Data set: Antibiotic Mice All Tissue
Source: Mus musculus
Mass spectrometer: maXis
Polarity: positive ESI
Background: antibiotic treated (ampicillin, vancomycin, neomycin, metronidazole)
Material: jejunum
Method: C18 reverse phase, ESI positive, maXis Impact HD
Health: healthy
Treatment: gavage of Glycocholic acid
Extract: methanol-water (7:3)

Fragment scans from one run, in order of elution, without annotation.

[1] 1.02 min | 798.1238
STRONG [>30%] at m/z 160.0743.
MEDIUM [5-30%] at m/z 161.0793 177.1027 574.0462 622.0294.
WEAK [<5%] at m/z 132.0740 144.0394 175.0174 539.0552.

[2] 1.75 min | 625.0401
STRONG [>30%] at m/z 622.0286.
MEDIUM [5-30%] at m/z 477.9901 540.0052 623.0322.
WEAK [<5%] at m/z 274.9375 289.9425 331.9523 333.9457 351.9544 393.9689 413.9774 415.9746 455.9851 457.9837 475.9931 494.0068 541.0070 558.0174.

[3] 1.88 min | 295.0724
STRONG [>30%] at m/z 112.0502 152.0560.
MEDIUM [5-30%] at m/z 84.0447 91.0555 97.0272 98.0319 110.0321 110.0592 110.9657 135.0326 148.0512 153.0386 185.0896 189.1699 197.0604 204.1066 250.1416.

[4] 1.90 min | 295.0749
STRONG [>30%] at m/z 112.0510 152.0577.
MEDIUM [5-30%] at m/z 95.0253 97.0316 135.0317 149.1142 152.0241 153.0472 154.0431 185.1056 213.0960 248.9201.
WEAK [<5%] at m/z 93.0578 125.0728 136.9291 173.0938 196.0605.

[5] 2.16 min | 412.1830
STRONG [>30%] at m/z 110.0711.
MEDIUM [5-30%] at m/z 111.0649 156.0751 190.0598 207.0877 221.0979 237.1340 249.0941 253.0980 255.1418 295.1004.
WEAK [<5%] at m/z 110.0297 162.0632 164.0525 200.0224 208.0868 231.1248 272.1055.

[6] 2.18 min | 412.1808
STRONG [>30%] at m/z 110.0707.
MEDIUM [5-30%] at m/z 83.0614 93.0422 95.0288 111.0745 156.0776 162.0676 177.0987 179.0950 209.1420 225.0968 226.0960 237.1422 248.1546 249.0995 253.0889 255.1475 337.2097.

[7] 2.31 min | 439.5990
STRONG [>30%] at m/z 112.0512 136.0605.
MEDIUM [5-30%] at m/z 96.0456 97.0277 136.0277 202.0851 226.0824 232.0801 348.0655 349.0733.
WEAK [<5%] at m/z 180.1217 188.1047 197.1273 208.0727 241.1057 258.1060 286.1533 306.0500.

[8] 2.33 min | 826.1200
STRONG [>30%] at m/z 188.0695 622.0289.
MEDIUM [5-30%] at m/z 189.0748 205.0954 623.0315.
WEAK [<5%] at m/z 118.0646 146.0556 206.0972 624.0235.

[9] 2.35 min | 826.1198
STRONG [>30%] at m/z 188.0701 622.0285.
MEDIUM [5-30%] at m/z 189.0717 205.0963 623.0318.
WEAK [<5%] at m/z 128.0514 144.0825 146.0596 190.0751 206.1010 252.0680 384.1165 624.0260 624.0641.

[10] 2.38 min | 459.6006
STRONG [>30%] at m/z 112.0516 136.0624 152.0563.
MEDIUM [5-30%] at m/z 88.0408 97.0262 113.0587 153.0554 176.9942 215.1327 348.0385 348.0733.
WEAK [<5%] at m/z 118.0206 129.0969 139.0317 233.0542 248.0719 330.0525 384.1551.

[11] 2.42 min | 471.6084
STRONG [>30%] at m/z 136.0616 152.0560.
MEDIUM [5-30%] at m/z 97.0271 137.0614 187.1238 199.0861 209.0819 213.1195 233.9509 250.0918 265.9869 268.1032 290.1032 348.0717 349.0755 462.1129.
WEAK [<5%] at m/z 152.0109 330.0319.

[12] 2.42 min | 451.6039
STRONG [>30%] at m/z 112.0496 136.0604.
MEDIUM [5-30%] at m/z 97.0264 110.0699 136.0242 137.0627 148.0570 251.1424 330.0605 348.0622 349.0728 405.0009.
WEAK [<5%] at m/z 129.1107 165.0529 256.1144 421.2269.
